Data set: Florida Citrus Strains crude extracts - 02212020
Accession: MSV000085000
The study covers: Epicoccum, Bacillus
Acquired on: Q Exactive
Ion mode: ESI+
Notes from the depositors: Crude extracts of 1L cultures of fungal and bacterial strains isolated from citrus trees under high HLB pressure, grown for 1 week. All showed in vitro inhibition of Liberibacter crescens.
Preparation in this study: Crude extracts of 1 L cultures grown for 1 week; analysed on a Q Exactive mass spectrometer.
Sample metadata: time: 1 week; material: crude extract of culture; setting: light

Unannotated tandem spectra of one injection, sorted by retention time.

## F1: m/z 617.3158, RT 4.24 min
# Large [over 20%]
207.0998 177.0891 163.0733 337.1610 338.1633 239.1259 283.1523
# Small [up to 20%]
269.1362 399.1755 223.1306 475.2288 225.1107 429.1850 195.0999 209.1151 477.2095 253.1422 301.1624

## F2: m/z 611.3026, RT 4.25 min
# Large [over 20%]
337.1606 519.2529 249.1079 551.2794 369.1870 293.1342 549.2637
# Small [up to 20%]
261.1080 487.2264 291.1185 173.0554 323.1448 325.1605 563.2794 581.2902 217.0817 367.1717 205.0815

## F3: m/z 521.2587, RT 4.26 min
# Large [over 20%]
177.0891 207.0998 381.1530
# Small [up to 20%]
163.0733 367.1375 349.1268 187.0609 283.1524 159.0659 425.1801 351.1432 399.1649 83.0501 129.0552 253.1418 443.1901 131.0708 475.2159

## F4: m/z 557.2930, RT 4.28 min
# Large [over 20%]
177.0890 207.0997 151.0733 195.0997 165.0890 163.0733 239.1259 283.1521 269.1367
# Small [up to 20%]
253.1418 433.2188 225.1104 209.1152 301.1626 401.1936 257.1363 227.1255 495.2570

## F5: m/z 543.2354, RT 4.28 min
# Large [over 20%]
543.2409 177.0891 207.0999
# Small [up to 20%]
381.1867 511.2123 163.0737 283.1521 151.0730 417.2006 165.0893 190.0875 195.1002 403.1854 181.1348 355.1646 385.1745 337.1608 253.1430

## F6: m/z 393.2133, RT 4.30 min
# Large [over 20%]
163.0733 207.0997 177.0890 269.1367 239.1260
# Small [up to 20%]
255.1210 225.1103 283.1521 253.1422 301.1626 375.2178 331.1740 195.1000 349.1859 193.0841 287.1476

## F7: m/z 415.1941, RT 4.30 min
# Large [over 20%]
367.1717 291.1187 261.1082
# Small [up to 20%]
353.1571 323.1453 293.1335 177.0885 263.1221 305.1328

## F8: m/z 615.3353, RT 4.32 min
# Large [over 20%]
165.0891 195.0998 177.0891 207.0998 283.1524
# Small [up to 20%]
241.1418 271.1524 301.1627 289.1629 253.1417 377.2160 269.1366 359.2056

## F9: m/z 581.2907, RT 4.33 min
# Large [over 20%]
337.1607 325.1606 519.2531 249.1079 551.2791
# Small [up to 20%]
293.1342 205.0816 173.0556 261.1075 369.1866 217.0818 237.1081

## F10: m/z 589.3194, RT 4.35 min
# Large [over 20%]
207.0997 177.0890 195.0997 165.0890 283.1524 151.0733 163.0732 239.1259
# Small [up to 20%]
269.1363 223.1309 301.1627 433.2180 253.1417 225.1103 315.1793 401.1916 209.1150 237.1100

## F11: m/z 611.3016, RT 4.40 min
# Large [over 20%]
519.2534 249.1081 261.1082 337.1609 281.1345 551.2798 293.1344
# Small [up to 20%]
325.1607 369.1872 563.2820 549.2640 323.1456 487.2284 205.0816 581.2889 217.0819 367.1729 173.0556

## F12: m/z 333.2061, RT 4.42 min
# Large [over 20%]
333.2048 163.0733
# Small [up to 20%]
207.1000 275.1625 225.1104 239.1259 195.0998 165.0890 177.0891 209.1149 271.1529 289.1311 105.0708 261.1039 315.1170 315.1977 249.1479 190.0865

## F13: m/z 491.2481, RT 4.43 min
# Large [over 20%]
177.0890 207.0997 351.1423 283.1523
# Small [up to 20%]
163.0733 369.1531 445.2059 321.1318 253.1419 301.1632 307.1162 427.1954

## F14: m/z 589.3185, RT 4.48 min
# Large [over 20%]
207.0997 177.0890 195.0997 223.1309 165.0890 433.2184 283.1524 239.1261 253.1416 237.1103 163.0733 225.1102 269.1364 151.0733
# Small [up to 20%]
357.1658 209.1152 401.1927 435.1971

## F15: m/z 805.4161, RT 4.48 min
# Large [over 20%]
367.1716
# Small [up to 20%]
337.1608 429.2083

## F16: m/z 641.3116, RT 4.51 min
# Large [over 20%]
519.2530 261.1079 293.1342 249.1079 531.2529 551.2793 487.2265
# Small [up to 20%]
563.2790 325.1605 549.2638 455.2001 217.0815 281.1343 337.1606 581.2891 593.2901 517.2366 367.1711

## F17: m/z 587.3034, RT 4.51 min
# Large [over 20%]
163.0733 207.0998 177.0890 239.1260 269.1366
# Small [up to 20%]
225.1103 255.1209 283.1526 287.1472 195.0997 301.1628 209.1152 165.0890 253.1416 401.1913 193.0841 463.2290 399.1762

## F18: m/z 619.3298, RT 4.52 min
# Large [over 20%]
207.0996 177.0889 163.0732 239.1258 269.1364 283.1521
# Small [up to 20%]
225.1101 195.0996 301.1627 253.1415 209.1152 181.0837 287.1471 165.0889 255.1209 223.1307 401.1917 463.2280

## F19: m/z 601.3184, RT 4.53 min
# Large [over 20%]
177.0891 207.0998 163.0733 239.1260 269.1366
# Small [up to 20%]
283.1523 253.1420 225.1102 195.1000 223.1309 301.1629 209.1155 165.0892 287.1469 477.2467 237.1104 193.0839 285.1682

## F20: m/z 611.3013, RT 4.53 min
# Large [over 20%]
519.2531 337.1606 249.1079 325.1606 217.0817 551.2793 261.1081 293.1343
# Small [up to 20%]
487.2270 355.1710 190.0869 563.2788 281.1344 191.0905 367.1715 369.1879 549.2638 205.0817

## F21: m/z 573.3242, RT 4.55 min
# Large [over 20%]
177.0889 207.0996 283.1522
# Small [up to 20%]
195.0996 301.1628 165.0889 315.1786 163.0732 239.1257 253.1414 269.1366 227.1254

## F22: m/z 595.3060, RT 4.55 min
# Large [over 20%]
337.1607 369.1871 249.1080 595.3058

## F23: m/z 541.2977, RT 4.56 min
# Large [over 20%]
177.0890 207.0996 283.1522
# Small [up to 20%]
195.0997 165.0891 301.1629 253.1415 269.1355 315.1781 168.1391

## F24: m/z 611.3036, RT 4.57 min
# Large [over 20%]
519.2532 337.1608 249.1081 551.2793 325.1607 261.1082 293.1342 217.0818 190.0871 563.2803 487.2263
# Small [up to 20%]
549.2659 191.0902 369.1878 281.1337 205.0819 291.1197 144.0815

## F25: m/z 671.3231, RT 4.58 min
# Large [over 20%]
519.2529 261.1079 249.1079 293.1342 531.2529 551.2793 337.1605 487.2266
# Small [up to 20%]
281.1342 563.2792 325.1605 217.0816 549.2638 581.2895 593.2896 455.2004 579.2725 499.2266

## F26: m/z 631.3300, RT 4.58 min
# Large [over 20%]
207.0997 177.0890 163.0733 239.1259 269.1365 283.1523
# Small [up to 20%]
475.2291 223.1310 253.1415 225.1102 255.1212 301.1629 237.1101 209.1151 399.1763 445.2183 507.2545 505.2391

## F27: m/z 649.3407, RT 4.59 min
# Large [over 20%]
207.0997 177.0890 163.0733 239.1259 283.1522 269.1366 475.2289
# Small [up to 20%]
223.1309 399.1761 225.1102 253.1416 255.1207 209.1152 301.1630 477.2039 237.1102 429.1867 195.0997

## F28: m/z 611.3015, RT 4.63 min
# Large [over 20%]
519.2532 337.1607 249.1079 551.2791 293.1343 279.1189 261.1080 325.1609 549.2639 563.2797 487.2272 369.1875
# Small [up to 20%]
311.1452 217.0816 205.0820 281.1336 581.2910 367.1714

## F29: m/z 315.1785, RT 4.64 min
# Large [over 20%]
177.0891 207.0998
# Small [up to 20%]
163.0734 253.1416 283.1521 164.0710 165.0749 239.1256

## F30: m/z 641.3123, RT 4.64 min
# Large [over 20%]
337.1607 519.2532 369.1873 531.2534 177.0890 563.2798 293.1344 261.1079 249.1080 487.2261 325.1605 551.2788 207.0996
# Small [up to 20%]
549.2623 173.0552 217.0811 283.1520 581.2864
